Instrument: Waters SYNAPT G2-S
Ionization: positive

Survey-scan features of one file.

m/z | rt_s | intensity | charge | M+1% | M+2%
746.588 | 702 | 2.8e2 | - | - | -
702.541 | 702 | 2.7e2 | - | - | -
724.613 | 702 | 2.6e2 | - | - | -
187.127 | 702 | 2.5e2 | - | - | -
527.435 | 702 | 2.2e2 | - | - | -
744.558 | 702 | 2.0e2 | - | - | -
613.061 | 702 | 1.8e2 | - | - | -
761.569 | 703 | 6.9e2 | - | - | -
517.335 | 703 | 6.6e2 | - | - | -
950.717 | 703 | 6.5e2 | 1 | 63 | -
788.637 | 703 | 5.8e2 | - | - | -
745.549 | 703 | 4.8e2 | - | - | -
739.576 | 703 | 4.6e2 | - | - | -
810.579 | 703 | 4.5e2 | - | - | -
743.521 | 703 | 3.5e2 | - | - | -
377.327 | 703 | 3.2e2 | - | - | -
189.114 | 703 | 2.6e2 | - | - | -
685.619 | 703 | 2.5e2 | - | - | -
959.800 | 703 | 2.3e2 | - | - | -
594.421 | 703 | 2.1e2 | - | - | -
173.079 | 704 | 4.9e2 | - | - | -
952.729 | 704 | 4.0e2 | - | - | -
777.546 | 704 | 3.9e2 | - | - | -
778.640 | 704 | 3.7e2 | - | - | -
776.625 | 704 | 3.6e2 | - | - | -
927.720 | 704 | 3.3e2 | - | - | -
838.659 | 704 | 3.2e2 | - | - | -
686.546 | 704 | 2.6e2 | - | - | -
622.370 | 704 | 2.5e2 | - | - | -
599.412 | 704 | 2.5e2 | - | - | -
600.472 | 704 | 2.2e2 | - | - | -
689.487 | 705 | 9.7e2 | - | - | -
691.499 | 705 | 8.5e2 | - | - | -
904.701 | 705 | 4.2e2 | - | - | -
771.611 | 705 | 3.6e2 | - | - | -
703.493 | 705 | 3.3e2 | - | - | -
656.493 | 705 | 3.1e2 | - | - | -
132.965 | 705 | 2.8e2 | - | - | -
643.442 | 705 | 2.5e2 | - | - | -
428.373 | 705 | 2.4e2 | - | - | -
988.768 | 705 | 2.0e2 | - | - | -
809.573 | 706 | 9.7e2 | - | - | -
877.716 | 706 | 5.6e2 | - | - | -
720.524 | 706 | 5.3e2 | - | - | -
728.602 | 706 | 4.3e2 | - | - | -
748.563 | 706 | 4.2e2 | - | - | -
740.637 | 706 | 4.2e2 | - | - | -
523.473 | 706 | 4.1e2 | - | - | -
909.709 | 706 | 3.9e2 | - | - | -
567.389 | 706 | 3.8e2 | - | - | -
527.249 | 706 | 3.4e2 | - | - | -
746.554 | 706 | 2.9e2 | - | - | -
285.336 | 706 | 2.6e2 | - | - | -
958.701 | 706 | 2.6e2 | - | - | -
817.618 | 706 | 2.5e2 | - | - | -
809.566 | 707 | 6.2e2 | 1 | 82 | -
677.473 | 707 | 5.0e2 | - | - | -
788.644 | 707 | 4.5e2 | 1 | 66 | -
766.606 | 707 | 4.5e2 | - | - | -
610.186 | 707 | 4.0e2 | - | - | -
615.579 | 707 | 3.7e2 | - | - | -
795.604 | 707 | 2.7e2 | - | - | -
881.764 | 708 | 1.0e3 | - | - | -
931.735 | 708 | 6.6e2 | - | - | -
771.561 | 708 | 5.1e2 | - | - | -
768.671 | 708 | 4.8e2 | - | - | -
876.720 | 708 | 4.1e2 | - | - | -
283.176 | 708 | 3.9e2 | - | - | -
442.301 | 708 | 3.5e2 | - | - | -
305.303 | 708 | 3.5e2 | - | - | -
393.300 | 708 | 3.1e2 | - | - | -
796.617 | 708 | 2.7e2 | - | - | -
290.076 | 708 | 2.4e2 | - | - | -
149.024 | 708 | 2.4e2 | - | - | -
505.184 | 709 | 1.2e3 | - | - | -
906.688 | 709 | 8.9e2 | - | - | -
770.568 | 709 | 5.5e2 | - | - | -
863.663 | 709 | 4.9e2 | - | - | -
363.312 | 709 | 4.5e2 | - | - | -
907.703 | 709 | 3.7e2 | - | - | -
672.532 | 709 | 3.4e2 | - | - | -
703.441 | 709 | 3.2e2 | - | - | -
733.563 | 709 | 2.9e2 | - | - | -
646.525 | 709 | 2.7e2 | - | - | -
686.557 | 710 | 6.7e2 | - | - | -
696.579 | 710 | 5.2e2 | - | - | -
593.599 | 710 | 4.7e2 | - | - | -
902.738 | 710 | 4.0e2 | - | - | -
313.184 | 710 | 3.9e2 | - | - | -
927.708 | 710 | 3.2e2 | - | - | -
351.100 | 710 | 2.9e2 | - | - | -
821.655 | 710 | 2.4e2 | - | - | -
494.358 | 710 | 2.1e2 | - | - | -
793.589 | 711 | 8.0e2 | - | - | -
931.726 | 711 | 7.3e2 | - | - | -
395.167 | 711 | 7.2e2 | - | - | -
943.701 | 711 | 7.1e2 | - | - | -
705.548 | 711 | 6.1e2 | - | - | -
675.524 | 711 | 5.3e2 | - | - | -
215.127 | 711 | 5.2e2 | - | - | -
458.276 | 711 | 4.4e2 | - | - | -
706.509 | 711 | 4.2e2 | - | - | -
545.463 | 711 | 4.2e2 | - | - | -
820.563 | 711 | 4.1e2 | - | - | -
703.507 | 711 | 4.1e2 | - | - | -
594.423 | 711 | 3.9e2 | - | - | -
922.779 | 711 | 3.4e2 | - | - | -
425.327 | 711 | 3.1e2 | - | - | -
150.113 | 711 | 3.0e2 | - | - | -
763.563 | 711 | 2.9e2 | - | - | -
218.156 | 711 | 2.7e2 | - | - | -
866.688 | 711 | 2.5e2 | - | - | -
350.255 | 712 | 8.6e2 | - | - | -
670.562 | 712 | 6.4e2 | - | - | -
734.538 | 712 | 6.4e2 | - | - | -
792.672 | 712 | 4.7e2 | - | - | -
727.538 | 712 | 4.5e2 | 1 | 60 | -
539.352 | 712 | 4.2e2 | - | - | -
910.798 | 712 | 4.1e2 | - | - | -
773.625 | 712 | 4.0e2 | - | - | -
194.118 | 712 | 4.0e2 | - | - | -
551.344 | 712 | 3.5e2 | - | - | -
451.173 | 712 | 3.4e2 | - | - | -
645.455 | 712 | 2.9e2 | - | - | -
534.315 | 712 | 2.7e2 | - | - | -
605.388 | 712 | 2.6e2 | - | - | -
469.330 | 714 | 8.1e2 | - | - | -
675.516 | 714 | 7.6e2 | - | - | -
761.573 | 714 | 5.5e2 | - | - | -
486.306 | 714 | 4.2e2 | - | - | -
701.534 | 714 | 3.7e2 | - | - | -
334.339 | 714 | 2.9e2 | - | - | -
699.597 | 714 | 2.6e2 | - | - | -
862.660 | 715 | 9.8e2 | 1 | 66 | -
379.195 | 715 | 4.8e2 | - | - | -
722.584 | 715 | 4.3e2 | - | - | -
903.709 | 715 | 4.2e2 | - | - | -
689.533 | 715 | 4.2e2 | - | - | -
788.582 | 715 | 3.9e2 | - | - | -
836.644 | 715 | 3.8e2 | - | - | -
482.406 | 715 | 3.4e2 | - | - | -
656.497 | 715 | 2.7e2 | - | - | -
751.566 | 715 | 2.5e2 | - | - | -
932.765 | 715 | 2.4e2 | - | - | -
782.608 | 716 | 7.2e2 | - | - | -
904.693 | 716 | 4.9e2 | - | - | -
642.530 | 716 | 4.9e2 | - | - | -
702.538 | 716 | 4.9e2 | - | - | -
914.759 | 716 | 4.6e2 | - | - | -
459.276 | 716 | 4.4e2 | - | - | -
418.266 | 716 | 4.0e2 | - | - | -
953.735 | 716 | 2.8e2 | - | - | -
789.602 | 717 | 7.1e2 | - | - | -
383.316 | 717 | 5.2e2 | - | - | -
177.113 | 717 | 4.4e2 | - | - | -
746.552 | 717 | 3.2e2 | - | - | -
931.774 | 717 | 3.2e2 | - | - | -
752.640 | 717 | 2.8e2 | - | - | -
638.571 | 717 | 2.8e2 | - | - | -
228.205 | 717 | 2.8e2 | - | - | -
668.549 | 717 | 2.6e2 | - | - | -
776.597 | 717 | 2.5e2 | - | - | -
140.108 | 717 | 2.4e2 | - | - | -
738.580 | 718 | 7.3e2 | - | - | -
706.506 | 718 | 6.5e2 | 1 | 46 | -
647.487 | 718 | 4.9e2 | - | - | -
690.533 | 718 | 4.1e2 | - | - | -
354.285 | 718 | 3.6e2 | - | - | -
865.682 | 718 | 3.5e2 | - | - | -
717.560 | 718 | 3.3e2 | - | - | -
812.581 | 718 | 3.3e2 | - | - | -
728.609 | 718 | 2.9e2 | - | - | -
990.780 | 718 | 2.8e2 | - | - | -
435.199 | 718 | 2.6e2 | - | - | -
174.091 | 718 | 2.5e2 | - | - | -
663.458 | 719 | 1.1e3 | - | - | -
445.264 | 719 | 1.0e3 | - | - | -
627.433 | 719 | 4.1e2 | - | - | -
931.757 | 719 | 3.7e2 | - | - | -
489.279 | 719 | 3.6e2 | - | - | -
858.615 | 719 | 3.6e2 | - | - | -
490.291 | 719 | 2.9e2 | - | - | -
239.150 | 719 | 2.8e2 | - | - | -
577.208 | 719 | 2.7e2 | - | - | -
675.505 | 719 | 2.1e2 | - | - | -
818.636 | 720 | 9.8e2 | - | - | -
774.612 | 720 | 5.7e2 | - | - | -
600.466 | 720 | 4.3e2 | - | - | -
733.509 | 720 | 4.3e2 | - | - | -
932.727 | 720 | 4.1e2 | - | - | -
430.244 | 720 | 4.1e2 | - | - | -
922.771 | 720 | 3.9e2 | - | - | -
578.338 | 720 | 3.2e2 | - | - | -
575.501 | 720 | 2.8e2 | - | - | -
132.966 | 720 | 2.5e2 | - | - | -
506.318 | 721 | 8.4e2 | - | - | -
510.327 | 721 | 6.5e2 | - | - | -
664.514 | 721 | 5.9e2 | - | - | -
1096.850 | 721 | 5.2e2 | - | - | -
512.416 | 721 | 4.9e2 | - | - | -
